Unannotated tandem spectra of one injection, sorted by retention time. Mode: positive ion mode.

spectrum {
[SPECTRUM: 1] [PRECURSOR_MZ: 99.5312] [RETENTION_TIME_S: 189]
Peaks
82.018,443; 86.896,402; 91.019,369; 97.027,1000
}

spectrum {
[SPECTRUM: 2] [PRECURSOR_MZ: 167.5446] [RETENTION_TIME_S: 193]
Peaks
84.959,552; 98.978,357; 102.986,336; 103.087,343; 115.974,461; 128.024,357;
128.062,434; 133.101,357; 139.985,448; 143.967,399; 143.996,1000; 144.966,350;
147.031,524; 149.973,343
}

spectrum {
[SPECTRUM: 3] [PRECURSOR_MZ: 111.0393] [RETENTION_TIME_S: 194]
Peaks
86.044,399; 87.017,255; 87.863,444; 88.022,1000; 96.011,438; 97.029,379;
98.006,471; 99.013,758; 106.032,739
}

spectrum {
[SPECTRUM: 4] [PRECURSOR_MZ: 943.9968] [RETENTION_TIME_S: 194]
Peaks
125.030,370; 241.067,328; 249.100,328; 429.976,496; 439.769,395; 462.101,344;
462.559,353; 479.912,386; 488.052,597; 622.870,471; 673.230,454; 688.007,428;
823.947,361; 943.987,1000
}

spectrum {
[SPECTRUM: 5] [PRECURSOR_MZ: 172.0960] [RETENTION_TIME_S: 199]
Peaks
83.049,816; 87.044,737; 95.081,553; 115.986,513; 124.009,487; 135.012,540;
150.014,631; 152.948,553; 153.086,710; 154.091,724; 155.099,592; 161.084,605;
162.009,579; 172.097,1000
}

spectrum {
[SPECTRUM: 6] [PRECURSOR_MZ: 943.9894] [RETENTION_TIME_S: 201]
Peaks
167.045,296; 241.080,256; 361.380,301; 561.450,273; 594.809,251; 657.107,251;
715.694,269; 730.433,238; 745.648,242; 784.403,229; 801.354,265; 813.875,292;
847.886,233; 943.987,1000
}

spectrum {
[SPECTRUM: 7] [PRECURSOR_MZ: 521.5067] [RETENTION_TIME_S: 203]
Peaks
187.028,510; 326.974,480; 331.013,461; 337.099,539; 341.417,559; 377.243,843;
385.189,480; 423.924,569; 431.989,559; 434.282,510; 434.975,480; 462.763,451;
478.131,1000; 498.991,461
}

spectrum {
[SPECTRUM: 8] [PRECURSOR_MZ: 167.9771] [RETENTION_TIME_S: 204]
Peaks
84.961,1000; 98.955,758; 105.068,432; 105.963,280; 105.977,273; 108.939,424;
125.986,735; 126.953,447; 139.982,356; 143.997,326; 144.960,341; 146.035,295;
148.974,394; 167.973,394
}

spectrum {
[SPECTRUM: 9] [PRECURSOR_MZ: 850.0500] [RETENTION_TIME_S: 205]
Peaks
157.052,741; 236.955,455; 271.934,428; 450.938,482; 451.795,571; 470.827,491;
500.579,464; 590.991,473; 596.864,473; 675.980,491; 767.404,527; 808.003,1000;
810.019,581; 850.061,679
}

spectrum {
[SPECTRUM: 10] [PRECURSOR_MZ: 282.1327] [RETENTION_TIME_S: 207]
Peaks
89.061,761; 94.887,775; 101.024,704; 149.127,874; 202.104,761; 205.003,775;
218.889,719; 223.091,761; 224.049,690; 240.013,1000; 255.953,845; 266.262,803;
274.932,719; 279.085,733
}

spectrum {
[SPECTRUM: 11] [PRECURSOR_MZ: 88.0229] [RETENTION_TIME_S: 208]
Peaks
78.497,695; 88.025,1000
}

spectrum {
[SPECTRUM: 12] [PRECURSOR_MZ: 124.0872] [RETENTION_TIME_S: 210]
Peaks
79.017,245; 84.955,313; 91.031,399; 100.033,331; 112.023,319; 113.033,417;
121.036,380; 124.085,1000
}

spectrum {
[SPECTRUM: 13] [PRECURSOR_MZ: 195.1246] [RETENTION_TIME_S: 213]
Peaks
109.956,703; 133.080,784; 134.954,703; 137.076,662; 151.104,946; 152.965,608;
153.965,730; 163.040,1000; 164.101,581; 170.987,676; 171.981,784; 172.979,811;
175.043,838; 176.971,784
}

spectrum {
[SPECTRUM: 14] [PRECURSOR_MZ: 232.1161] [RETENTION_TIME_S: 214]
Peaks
87.044,660; 116.005,650; 117.960,485; 159.066,553; 164.962,466; 167.953,437;
172.099,1000; 173.953,738; 174.078,505; 185.081,476; 198.138,495; 202.842,485;
209.069,495; 215.159,524
}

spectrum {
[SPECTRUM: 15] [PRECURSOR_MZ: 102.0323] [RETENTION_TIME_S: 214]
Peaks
79.018,1000; 84.961,310; 85.027,388; 88.025,597; 97.027,830
}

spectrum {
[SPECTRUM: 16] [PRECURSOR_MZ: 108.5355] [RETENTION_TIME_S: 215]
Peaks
87.003,969; 89.016,554; 97.022,277; 97.990,261; 99.101,62; 106.033,1000
}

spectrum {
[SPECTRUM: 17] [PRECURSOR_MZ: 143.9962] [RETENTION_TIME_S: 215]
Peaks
84.958,1000; 85.966,533; 114.969,163; 116.003,500; 116.965,435; 121.958,500;
122.022,685; 125.988,685; 143.998,478
}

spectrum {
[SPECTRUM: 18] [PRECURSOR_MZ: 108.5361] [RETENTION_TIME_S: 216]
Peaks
77.999,750; 78.011,235; 87.003,956; 97.028,1000; 98.025,676; 100.025,824
}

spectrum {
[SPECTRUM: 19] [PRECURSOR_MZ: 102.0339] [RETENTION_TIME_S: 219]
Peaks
79.016,389; 80.101,66; 82.018,135; 84.960,188; 87.107,76; 88.023,1000;
89.022,201; 89.964,115; 97.028,997; 97.098,42; 100.032,170
}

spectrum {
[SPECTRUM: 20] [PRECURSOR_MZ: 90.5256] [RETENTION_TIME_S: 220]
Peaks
79.017,810; 79.047,171; 79.072,52; 80.019,128; 80.923,179; 84.864,46;
87.002,155; 88.023,1000
}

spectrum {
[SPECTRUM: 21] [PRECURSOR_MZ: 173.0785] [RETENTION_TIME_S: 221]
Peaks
84.958,204; 89.007,257; 114.089,192; 121.053,216; 127.112,167; 131.925,41;
132.007,253; 149.960,139; 150.014,1000; 156.962,184; 162.003,241; 165.970,261
}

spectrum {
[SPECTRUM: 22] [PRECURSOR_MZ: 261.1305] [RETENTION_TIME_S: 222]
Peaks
102.066,144; 143.997,242; 162.011,152; 172.088,116; 175.069,175; 183.055,131;
186.112,141; 200.130,159; 203.040,108; 215.020,111; 219.032,136; 227.127,139;
247.117,121; 261.130,1000
}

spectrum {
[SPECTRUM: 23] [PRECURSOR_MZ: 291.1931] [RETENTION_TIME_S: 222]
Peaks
107.069,360; 137.059,265; 160.947,200; 161.060,1000; 178.206,160; 179.070,510;
180.074,325; 187.148,225; 194.076,195; 224.010,165; 238.951,235; 241.926,260;
259.960,305; 289.168,225
}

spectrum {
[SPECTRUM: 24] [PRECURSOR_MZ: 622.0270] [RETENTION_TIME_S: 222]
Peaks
208.973,243; 238.128,207; 254.936,188; 314.209,207; 338.119,225; 371.427,181;
397.424,235; 426.121,228; 447.364,214; 519.879,188; 540.003,235; 540.033,301;
620.311,221; 622.032,1000
}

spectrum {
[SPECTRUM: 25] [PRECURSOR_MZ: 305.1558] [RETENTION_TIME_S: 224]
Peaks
178.944,388; 196.936,500; 196.959,474; 220.063,457; 221.041,491; 221.997,457;
222.035,388; 236.131,396; 238.074,431; 243.065,535; 247.968,1000; 283.088,431;
287.193,543; 303.133,431
}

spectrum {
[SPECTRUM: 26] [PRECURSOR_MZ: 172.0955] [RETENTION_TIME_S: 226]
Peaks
84.959,482; 87.040,500; 97.993,400; 104.007,445; 107.083,582; 115.001,427;
143.992,445; 147.007,564; 148.973,509; 150.015,573; 151.993,618; 155.107,455;
169.053,355; 172.094,1000
}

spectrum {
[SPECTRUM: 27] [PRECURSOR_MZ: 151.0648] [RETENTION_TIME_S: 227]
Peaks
88.011,775; 89.066,887; 107.019,422; 108.054,648; 110.012,507; 110.070,408;
119.040,690; 128.019,817; 132.977,591; 133.087,1000; 140.057,577; 146.031,690;
148.193,760; 149.064,1000
}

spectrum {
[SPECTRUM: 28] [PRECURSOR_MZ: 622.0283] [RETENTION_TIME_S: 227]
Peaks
171.038,256; 259.079,246; 259.991,295; 275.937,362; 290.894,300; 292.925,246;
300.825,237; 331.312,256; 433.018,256; 445.141,304; 525.346,280; 549.940,290;
615.353,251; 622.029,1000
}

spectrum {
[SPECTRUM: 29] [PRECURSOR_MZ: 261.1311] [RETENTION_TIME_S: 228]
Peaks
97.989,157; 128.970,143; 143.998,332; 161.978,140; 180.012,182; 191.021,143;
196.050,213; 197.020,147; 203.031,259; 221.040,224; 232.203,136; 242.083,140;
245.083,168; 261.130,1000
}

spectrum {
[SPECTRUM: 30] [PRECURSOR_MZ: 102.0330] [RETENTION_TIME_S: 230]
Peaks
79.017,192; 79.095,50; 82.025,76; 84.970,88; 88.023,1000; 89.026,83;
91.004,79; 91.023,66; 91.945,56; 97.027,289; 100.034,143
}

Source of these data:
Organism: Homo sapiens
Acquired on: maXis
Preparation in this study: Skin swabs extracted; C18 reversed-phase LC-MS/MS, positive mode, maXis qTOF.
Run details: material: skin swab; method: C18 reversed-phase, positive mode, maXis
Study: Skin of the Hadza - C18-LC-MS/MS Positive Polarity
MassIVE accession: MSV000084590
